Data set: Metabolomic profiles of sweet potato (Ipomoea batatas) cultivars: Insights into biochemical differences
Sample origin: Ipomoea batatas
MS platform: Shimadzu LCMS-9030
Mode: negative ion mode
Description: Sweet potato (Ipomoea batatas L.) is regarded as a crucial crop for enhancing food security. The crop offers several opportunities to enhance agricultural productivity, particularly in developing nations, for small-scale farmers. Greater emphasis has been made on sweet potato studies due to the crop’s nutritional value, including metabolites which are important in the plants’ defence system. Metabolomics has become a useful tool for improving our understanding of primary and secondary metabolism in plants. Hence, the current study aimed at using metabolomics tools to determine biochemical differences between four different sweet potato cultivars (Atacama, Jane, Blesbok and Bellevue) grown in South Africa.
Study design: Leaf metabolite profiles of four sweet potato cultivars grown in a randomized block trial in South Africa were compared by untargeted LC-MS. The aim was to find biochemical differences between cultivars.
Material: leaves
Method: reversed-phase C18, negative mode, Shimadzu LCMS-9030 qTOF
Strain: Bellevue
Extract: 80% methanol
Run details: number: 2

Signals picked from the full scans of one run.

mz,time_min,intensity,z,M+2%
805.1717,3.92,1.2e3,-,-
955.1885,3.92,1.1e3,-,-
921.4278,3.92,9.4e2,-,-
859.2352,3.92,9.3e2,-,-
922.3837,3.93,1.6e3,-,-
787.1762,3.93,1.4e3,1,-
457.1725,3.93,8.9e2,-,-
372.1391,3.93,2.4e3,-,-
509.0885,3.93,2.0e3,-,-
739.2462,3.93,1.9e3,1,-
305.9826,3.93,1.4e3,-,-
306.9768,3.94,1.3e3,-,-
881.1263,3.94,2.0e3,1,-
225.0228,3.94,1.9e3,-,-
329.1246,3.94,1.7e3,-,-
507.1066,3.94,1.6e3,-,-
965.2649,3.94,1.1e3,-,-
369.1177,3.94,1.0e3,-,-
465.1443,3.94,1.3e3,-,-
869.2054,3.95,2.3e3,-,-
337.1507,3.95,1.6e3,-,-
863.1704,3.95,1.5e3,-,-
978.2290,3.95,9.5e2,-,-
563.1785,3.95,1.8e3,1,-
305.1063,3.95,1.8e3,-,-
529.1001,3.95,1.5e3,-,-
193.3946,3.95,1.2e3,-,-
627.1489,3.95,1.1e3,-,-
221.0670,3.95,9.3e2,-,-
343.1073,3.95,9.1e2,-,-
364.9977,3.95,2.1e3,1,-
661.1581,3.95,1.6e3,1,-
487.1256,3.95,1.5e3,-,-
451.1019,3.95,1.0e3,-,-
259.0248,3.96,3.0e3,1,-
725.2101,3.96,2.6e3,1,-
696.1662,3.96,2.3e3,-,-
693.2818,3.96,9.6e2,-,-
525.1080,3.96,2.5e3,1,-
503.1217,3.96,2.2e3,-,-
475.2193,3.96,1.4e3,-,-
193.3242,3.96,1.1e3,-,-
193.5678,3.96,1.0e3,-,-
193.5013,3.96,1.0e3,-,-
771.1876,3.96,9.4e2,-,-
387.1093,3.97,4.0e3,-,-
519.2468,3.97,1.6e3,-,-
407.1922,3.97,1.2e3,-,-
977.2359,3.97,2.1e3,1,-
583.1108,3.97,1.5e3,-,-
193.3620,3.97,1.2e3,-,-
669.1849,3.97,1.1e3,-,-
193.4745,3.97,9.0e2,-,-
134.0364,3.97,2.1e3,-,-
134.0067,3.97,2.0e3,-,-
193.2526,3.97,1.6e3,-,-
515.0344,3.97,1.4e3,-,-
193.6671,3.97,1.0e3,-,-
649.1586,3.98,3.2e3,1,-
516.2349,3.98,3.1e3,-,-
405.2030,3.98,2.9e3,-,-
415.1525,3.98,1.1e3,-,-
839.2057,3.98,9.7e2,-,-
193.2923,3.98,9.6e2,-,-
559.1467,3.98,3.4e3,1,-
507.1885,3.98,3.1e3,1,-
515.9296,3.98,1.4e3,-,-
133.0691,3.98,1.3e3,-,-
491.1193,3.98,1.1e3,-,-
449.1495,3.98,1.0e3,-,-
441.1440,3.98,9.4e2,-,-
588.2495,3.98,3.3e3,-,-
533.0950,3.98,3.0e3,-,-
193.2742,3.98,1.4e3,-,-
193.3441,3.98,1.4e3,-,-
865.1832,3.98,1.0e3,-,-
353.0181,3.99,3.5e3,-,-
515.2832,3.99,3.3e3,-,-
514.9985,3.99,2.0e3,-,-
221.0853,3.99,1.9e3,-,-
671.2009,3.99,1.7e3,1,-
933.1176,3.99,9.6e2,-,-
353.0107,3.99,3.3e3,-,-
515.7496,3.99,2.1e3,-,-
411.1337,3.99,1.9e3,-,-
515.6983,3.99,1.8e3,3,-
509.1673,3.99,1.6e3,-,-
516.6130,3.99,1.2e3,-,-
527.0513,4.00,2.5e3,1,-
315.0518,4.00,1.6e3,-,-
825.2190,4.00,1.3e3,-,-
534.0982,4.00,1.1e3,-,-
925.1520,4.00,9.3e2,-,-
265.0754,4.00,3.2e3,1,-
673.1229,4.00,1.6e3,-,-
300.0281,4.00,1.5e3,-,-
515.4167,4.00,9.4e2,-,-
479.1970,4.00,2.2e3,1,-
678.3132,4.00,1.5e3,-,-
493.1747,4.00,1.5e3,-,-
597.2204,4.01,2.0e3,-,-
515.7137,4.01,1.9e3,2,-
515.3860,4.01,1.6e3,-,-
699.1358,4.01,1.0e3,-,-
397.1507,4.01,9.0e2,-,-
515.4390,4.01,1.1e3,-,-
515.8687,4.01,1.0e3,-,-
491.1139,4.01,8.9e2,-,-
451.1647,4.01,2.0e3,-,-
516.2254,4.01,1.4e3,-,-
515.9779,4.01,1.2e3,-,-
999.2792,4.01,1.0e3,-,-
553.1940,4.01,1.0e3,-,-
514.1107,4.02,2.0e3,-,-
607.2061,4.02,1.3e3,-,-
505.2100,4.02,1.3e3,-,-
678.2947,4.02,1.2e3,-,-
475.1252,4.02,1.1e3,-,-
543.2096,4.02,8.9e2,-,-
439.1621,4.02,2.8e3,-,-
781.2038,4.02,1.8e3,-,-
515.6791,4.02,1.2e3,-,-
841.2589,4.03,2.1e3,-,-
515.6189,4.03,1.7e3,-,-
395.0962,4.03,1.2e3,-,-
349.1515,4.03,2.5e3,-,-
497.3361,4.03,2.1e3,-,-
825.2290,4.03,1.5e3,1,-
309.1016,4.03,1.4e3,-,-
431.1361,4.03,3.1e3,1,-
435.0957,4.03,2.5e3,-,-
514.6136,4.03,9.1e2,-,-
672.1241,4.04,2.4e3,-,-
546.1744,4.04,1.7e3,-,-
611.1791,4.04,1.6e3,-,-
551.2142,4.04,1.5e3,-,-
597.3877,4.04,1.7e3,-,-
239.1288,4.04,1.7e3,-,-
516.7146,4.04,1.5e3,-,-
691.1322,4.04,1.2e3,-,-
842.2636,4.04,1.1e3,1,-
333.1384,4.04,1.0e3,-,-
516.2605,4.04,3.5e3,-,-
681.2213,4.04,1.8e3,1,-
508.2926,4.04,1.7e3,-,-
515.9825,4.04,1.4e3,-,-
547.2393,4.04,1.4e3,-,-
711.1257,4.04,1.1e3,-,-
701.1331,4.04,1.1e3,-,-
512.2226,4.04,1.1e3,-,-
353.0352,4.04,9.9e2,-,-
511.0899,4.04,9.7e2,-,-
625.2492,4.04,9.2e2,-,-
516.2757,4.05,3.1e3,-,-
520.2472,4.05,2.7e3,-,-
679.2640,4.05,1.9e3,-,-
193.1477,4.05,1.3e3,-,-
627.1088,4.05,1.1e3,-,-
513.2027,4.05,2.0e3,-,-
609.2212,4.05,1.9e3,1,-
515.5325,4.05,1.5e3,-,-
573.0772,4.05,1.3e3,-,-
678.2792,4.05,1.3e3,-,-
515.9321,4.05,1.2e3,-,-
441.1771,4.05,1.1e3,-,-
547.1729,4.05,9.8e2,-,-
587.2356,4.05,9.1e2,-,-
562.1297,4.06,2.3e3,-,-
515.7954,4.06,1.4e3,-,-
516.6135,4.06,1.4e3,-,-
515.5118,4.06,1.0e3,-,-
377.1824,4.06,9.6e2,-,-
288.1537,4.06,1.7e3,-,-
516.2305,4.06,1.7e3,-,-
565.2296,4.06,1.6e3,-,-
659.2602,4.06,1.6e3,1,-
520.1199,4.06,1.5e3,-,-
695.2005,4.06,9.9e2,-,-
474.1497,4.06,3.6e3,1,-
430.1553,4.06,3.1e3,-,-
511.2199,4.06,2.9e3,-,-
572.0810,4.06,1.8e3,-,-
710.1817,4.06,1.2e3,-,-
415.1984,4.06,9.8e2,-,-
665.1547,4.06,9.4e2,-,-
549.2512,4.07,2.5e3,1,-
519.1413,4.07,2.2e3,-,-
624.2399,4.07,1.8e3,-,-
515.6265,4.07,1.6e3,-,-
495.1517,4.07,1.6e3,1,-
741.2436,4.07,1.3e3,-,-
803.2253,4.07,1.2e3,-,-
577.1940,4.07,3.7e3,1,-
469.1695,4.07,1.9e3,-,-
477.2353,4.07,1.8e3,1,-
703.1323,4.07,1.5e3,-,-
652.2161,4.07,1.3e3,-,-
573.0820,4.07,1.2e3,-,-
229.1447,4.07,1.2e3,-,-
413.1131,4.07,1.2e3,-,-
